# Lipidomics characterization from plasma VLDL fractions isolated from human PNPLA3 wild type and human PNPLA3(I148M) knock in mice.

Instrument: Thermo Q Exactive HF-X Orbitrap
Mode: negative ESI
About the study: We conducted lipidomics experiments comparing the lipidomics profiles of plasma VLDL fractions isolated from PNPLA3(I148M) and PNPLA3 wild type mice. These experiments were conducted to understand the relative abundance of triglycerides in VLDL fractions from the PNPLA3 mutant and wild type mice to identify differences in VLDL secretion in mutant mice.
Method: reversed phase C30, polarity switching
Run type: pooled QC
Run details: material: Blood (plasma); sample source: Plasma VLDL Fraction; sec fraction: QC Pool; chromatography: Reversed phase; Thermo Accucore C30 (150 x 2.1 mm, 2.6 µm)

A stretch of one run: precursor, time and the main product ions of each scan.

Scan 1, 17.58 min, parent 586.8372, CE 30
(53.9597,93%); (98.0733,77%); (163.0949,91%); (221.8627,100%); (225.0448,88%); (326.9683,91%); (484.6691,94%)

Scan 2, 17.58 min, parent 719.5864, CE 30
(61.9873,100%); (95.0058,41%); (111.0033,40%); (112.9848,61%); (126.0637,46%); (132.1064,45%); (146.1037,43%); (201.7621,43%); (223.0285,58%); (290.0489,46%); (316.8623,49%); (326.3889,49%); (429.1978,52%); (452.0816,43%); (608.4619,52%)

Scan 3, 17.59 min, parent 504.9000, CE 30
(50.0621,14%); (140.9864,14%); (145.0412,12%); (172.0264,15%); (190.8460,12%); (211.0039,100%); (211.0166,42%); (243.2728,15%); (264.2313,15%); (316.1722,13%); (347.7524,11%); (388.6549,13%); (414.1731,14%); (446.0281,14%)

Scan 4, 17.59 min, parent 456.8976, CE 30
(75.0686,10%); (93.0167,33%); (141.8920,10%); (148.0724,11%); (169.9404,11%); (187.8087,10%); (202.8902,11%); (210.8155,100%); (210.8283,45%); (314.8126,11%); (381.2920,13%); (449.1255,12%); (449.2327,11%)

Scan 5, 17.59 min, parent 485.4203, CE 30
(61.9872,8%); (63.0909,8%); (91.0210,8%); (93.0166,38%); (96.1191,10%); (96.9377,8%); (145.1857,7%); (224.9162,8%); (381.2975,10%); (393.3736,9%); (458.6537,8%); (465.4127,11%); (485.4207,100%)

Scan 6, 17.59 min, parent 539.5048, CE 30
(59.0128,43%); (75.0076,16%); (78.0618,11%); (91.0209,26%); (101.1322,12%); (105.9399,11%); (113.0001,12%); (136.9986,11%); (141.0079,10%); (231.8316,13%); (509.5200,15%); (523.4549,35%); (539.5049,100%)

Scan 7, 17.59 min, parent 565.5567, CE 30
(59.0127,100%); (90.9649,6%); (91.0209,12%); (121.1273,6%); (152.9390,6%); (177.0700,5%); (208.1489,5%); (248.0190,5%); (268.9033,5%); (292.1346,5%); (346.3495,5%); (381.3148,5%); (496.0712,6%); (497.4559,6%); (504.7778,6%); (535.5463,35%); (565.5555,57%)

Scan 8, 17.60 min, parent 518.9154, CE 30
(55.0271,89%); (116.1181,92%); (375.2433,100%); (406.0562,88%); (462.1322,99%)

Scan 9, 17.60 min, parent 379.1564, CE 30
(53.9087,4%); (82.9851,5%); (174.9554,58%); (210.7656,9%); (210.7729,43%); (210.7850,12%); (210.7908,17%); (311.1686,100%); (339.2231,5%); (350.4160,7%)

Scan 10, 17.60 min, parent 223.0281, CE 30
(54.9000,1%); (146.8969,1%); (147.8754,1%); (170.1418,1%); (212.2561,7%); (212.2691,6%); (217.9320,1%); (223.0280,100%)

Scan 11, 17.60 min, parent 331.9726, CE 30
(50.9213,8%); (106.9855,10%); (128.0092,100%); (163.2089,9%); (195.9849,14%); (195.9974,13%); (210.2522,24%); (210.2609,78%); (213.8674,9%); (217.9792,25%); (270.1071,9%); (274.0968,8%)

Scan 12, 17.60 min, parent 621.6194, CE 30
(59.0127,100%); (91.0209,34%); (152.9851,15%); (201.8896,16%); (591.6092,15%); (621.6185,49%)

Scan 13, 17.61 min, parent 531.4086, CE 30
(64.0953,26%); (79.7819,22%); (80.2383,23%); (82.3432,32%); (124.3927,23%); (149.4363,26%); (151.0191,28%); (163.5898,28%); (196.4997,25%); (210.5536,51%); (210.5721,100%); (210.5894,26%); (214.5829,31%); (214.5931,78%); (214.6036,32%); (215.4650,25%); (302.5921,33%); (302.6076,31%); (310.0322,26%)

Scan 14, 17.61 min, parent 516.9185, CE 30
(211.9477,82%); (394.0992,86%); (409.4373,91%); (427.4042,100%)

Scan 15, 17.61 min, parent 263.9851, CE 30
(128.0092,100%); (195.9974,4%)

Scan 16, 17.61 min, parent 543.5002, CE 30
(121.8434,100%); (133.1598,84%); (137.0249,97%); (162.1791,84%); (181.2163,84%); (187.7937,74%); (304.9062,89%); (314.2325,78%); (332.8861,84%); (357.8059,86%)

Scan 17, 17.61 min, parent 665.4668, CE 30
(58.8932,26%); (61.9949,25%); (76.8917,29%); (91.0209,91%); (93.0001,25%); (150.9881,100%); (189.9040,26%)

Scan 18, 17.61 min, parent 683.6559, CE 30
(91.0210,95%); (156.8163,82%); (242.2000,76%); (256.2448,79%); (314.0318,100%); (352.7776,76%); (403.1687,87%); (455.3654,91%); (467.1699,84%); (513.2175,84%); (600.8726,90%)

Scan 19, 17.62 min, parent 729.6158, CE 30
(60.0529,81%); (149.0086,75%); (510.2822,88%); (641.2255,100%)

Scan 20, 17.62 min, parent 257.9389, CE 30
(117.0611,1%); (128.0092,25%); (145.9408,3%); (153.0690,2%); (171.9556,3%); (210.8179,3%); (210.8284,17%); (257.9390,100%)

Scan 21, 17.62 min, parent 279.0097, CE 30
(128.0091,100%); (232.9244,8%); (243.1097,3%)

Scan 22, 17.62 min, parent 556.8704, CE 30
(55.0668,15%); (91.0209,29%); (91.9636,18%); (93.0166,100%); (98.0341,17%); (121.8364,16%); (143.8374,18%); (284.0558,18%); (386.0658,19%); (536.4956,31%)

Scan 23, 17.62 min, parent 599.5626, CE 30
(69.0151,70%); (91.0210,100%); (176.9480,81%); (194.1579,76%); (312.0930,79%); (367.0231,83%); (448.3997,75%); (468.9166,94%); (530.7945,79%)

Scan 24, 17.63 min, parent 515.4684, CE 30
(62.9462,84%); (167.1195,83%); (298.1499,83%); (456.9804,97%); (512.0401,100%)

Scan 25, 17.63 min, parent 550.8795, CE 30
(59.0127,100%); (62.0278,20%); (140.9983,21%); (147.0576,21%); (200.1024,19%); (205.0791,20%); (217.8665,18%); (271.3044,21%); (291.9925,19%); (325.3734,21%); (331.4109,23%); (386.6583,19%); (411.7074,20%); (435.4224,24%); (458.1807,19%); (521.5319,40%); (536.3838,24%)

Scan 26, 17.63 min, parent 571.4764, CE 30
(50.0772,9%); (91.0211,15%); (95.9210,10%); (211.8027,100%); (225.0645,9%); (354.8962,10%); (389.2830,11%); (446.9461,11%); (451.3129,11%)

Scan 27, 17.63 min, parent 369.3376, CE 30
(59.0128,90%); (63.9203,26%); (70.9149,25%); (101.9593,27%); (128.0091,86%); (207.0039,25%); (211.7917,93%); (211.8111,35%); (253.7667,32%); (307.6964,34%); (311.1682,37%); (369.3378,100%)

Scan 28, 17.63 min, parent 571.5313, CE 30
(58.9884,79%); (60.0569,87%); (91.0208,100%); (91.0948,67%); (169.0252,76%); (318.9680,79%); (452.5159,70%); (481.3974,79%); (536.8098,84%)

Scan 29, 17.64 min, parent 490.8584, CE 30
(61.8955,89%); (128.1545,87%); (136.0642,78%); (204.0312,95%); (375.1235,100%); (382.8062,90%)

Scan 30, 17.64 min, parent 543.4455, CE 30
(68.9388,95%); (72.0915,83%); (155.9597,94%); (204.2606,86%); (225.0314,100%); (261.9146,86%); (302.8894,84%); (309.0288,82%); (370.3199,99%); (427.7536,88%)

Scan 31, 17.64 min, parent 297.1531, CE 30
(56.9781,1%); (112.1471,1%); (149.0088,1%); (249.1401,1%); (264.9849,1%); (281.0148,2%); (297.1530,100%)

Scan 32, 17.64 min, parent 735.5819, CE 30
(75.9161,76%); (77.9632,84%); (81.0575,72%); (112.9844,85%); (114.1062,80%); (346.9772,82%); (373.3762,100%); (426.8623,81%); (429.0291,84%); (547.9527,87%); (560.7434,87%)

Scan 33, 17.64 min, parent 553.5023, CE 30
(59.0129,12%); (88.0032,8%); (91.0210,100%); (93.0001,14%); (99.0079,9%); (117.9229,9%); (134.0804,8%); (144.9034,8%); (198.8651,9%); (203.9507,9%); (211.7558,55%); (211.7687,30%); (389.3705,9%); (418.9421,11%); (459.5023,9%); (502.1491,10%); (537.4709,89%)

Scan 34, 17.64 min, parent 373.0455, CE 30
(93.0166,12%); (120.9588,10%); (174.9556,16%); (196.0790,10%); (225.0072,37%); (234.8301,10%); (269.9329,9%); (325.1339,10%); (357.0146,100%); (363.8996,9%)

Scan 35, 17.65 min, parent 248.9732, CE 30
(112.9846,4%); (248.9731,100%)

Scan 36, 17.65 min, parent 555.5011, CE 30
(91.0209,15%); (93.0166,46%); (156.0329,3%); (211.0171,35%); (320.9363,3%); (331.2412,4%); (374.1166,3%); (441.3339,3%); (463.4516,8%); (535.4918,8%); (539.4736,4%); (555.4973,100%)

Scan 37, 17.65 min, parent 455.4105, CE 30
(59.0127,6%); (91.0210,7%); (204.7620,6%); (212.7506,8%); (212.7603,40%); (229.7753,6%); (272.9121,5%); (311.2572,6%); (342.8262,6%); (439.3598,9%); (455.4099,100%)

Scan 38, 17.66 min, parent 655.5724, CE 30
(50.0031,70%); (50.9958,68%); (57.8992,77%); (72.9444,75%); (138.8519,95%); (177.1161,81%); (269.9092,74%); (274.2833,82%); (287.8361,100%); (300.2666,99%); (300.2888,82%); (355.8444,88%); (465.4557,86%)

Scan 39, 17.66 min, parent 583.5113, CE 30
(50.9274,8%); (58.0774,8%); (91.0210,20%); (93.0166,100%); (141.9162,8%); (146.8098,7%); (178.1903,8%); (189.1198,9%); (261.1247,9%); (467.4215,10%); (563.5224,21%); (570.8503,9%)

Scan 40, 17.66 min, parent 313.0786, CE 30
(66.9948,4%); (74.9896,5%); (91.0210,100%); (93.0005,3%); (247.8490,3%); (257.1127,4%); (297.0478,4%)

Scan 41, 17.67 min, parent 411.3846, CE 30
(59.0127,33%); (110.9681,6%); (140.9207,6%); (194.0635,5%); (201.8992,5%); (210.2497,75%); (210.2626,22%); (365.3802,13%); (381.3732,37%); (384.4565,6%); (411.3839,100%)

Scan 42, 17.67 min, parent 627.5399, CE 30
(66.9691,54%); (91.0209,100%); (107.8548,72%); (125.9064,58%); (237.2897,68%); (424.4630,73%); (531.0508,73%); (560.6207,76%)

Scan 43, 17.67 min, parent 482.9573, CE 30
(59.0127,100%); (62.0685,22%); (72.9920,37%); (75.0076,27%); (75.9470,23%); (91.0209,37%); (169.0966,25%); (226.9993,29%); (247.9398,23%); (252.1010,25%); (271.0866,28%); (419.6632,25%); (428.3335,23%); (461.3971,25%); (467.3936,48%)

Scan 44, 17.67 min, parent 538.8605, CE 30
(58.9112,8%); (59.0127,100%); (60.0162,8%); (91.0209,15%); (136.0854,9%); (165.1881,8%); (347.8628,9%); (412.8933,9%); (494.5019,9%); (507.1706,9%); (508.5178,40%); (535.1335,9%)

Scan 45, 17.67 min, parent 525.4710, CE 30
(59.0127,17%); (75.9990,7%); (91.0210,91%); (93.0004,15%); (153.0165,8%); (153.9824,7%); (180.1220,8%); (183.1914,7%); (269.7391,9%); (423.9798,8%); (494.7786,7%); (509.4398,100%)

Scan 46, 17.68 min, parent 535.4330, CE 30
(59.0127,39%); (84.0156,31%); (93.0920,33%); (97.9939,35%); (100.9157,34%); (156.8087,32%); (223.0771,33%); (269.0778,34%); (316.9561,39%); (459.3781,37%); (467.4476,100%)

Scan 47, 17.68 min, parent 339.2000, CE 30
(61.9171,2%); (77.0439,2%); (201.9391,3%); (258.7558,2%); (339.1998,100%)

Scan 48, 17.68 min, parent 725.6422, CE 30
(67.0127,88%); (92.9802,77%); (194.8173,90%); (228.8159,80%); (303.7998,85%); (627.3470,89%); (631.1689,100%)

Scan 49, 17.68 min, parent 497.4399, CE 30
(59.0128,19%); (75.0075,15%); (82.9063,11%); (87.8683,11%); (91.0209,84%); (144.1423,11%); (169.1277,10%); (481.4086,100%)

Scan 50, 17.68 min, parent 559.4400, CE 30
(192.0235,15%); (210.8419,100%); (210.8546,78%); (329.2115,16%); (500.0256,14%)

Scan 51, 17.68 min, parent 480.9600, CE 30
(59.0127,100%); (63.8848,5%); (64.0951,7%); (70.0790,5%); (90.0522,5%); (125.8655,4%); (179.0849,5%); (210.8327,21%); (210.8520,16%); (344.8765,10%); (388.8604,5%); (409.3104,12%); (435.4569,7%); (451.4525,34%); (465.4313,5%)
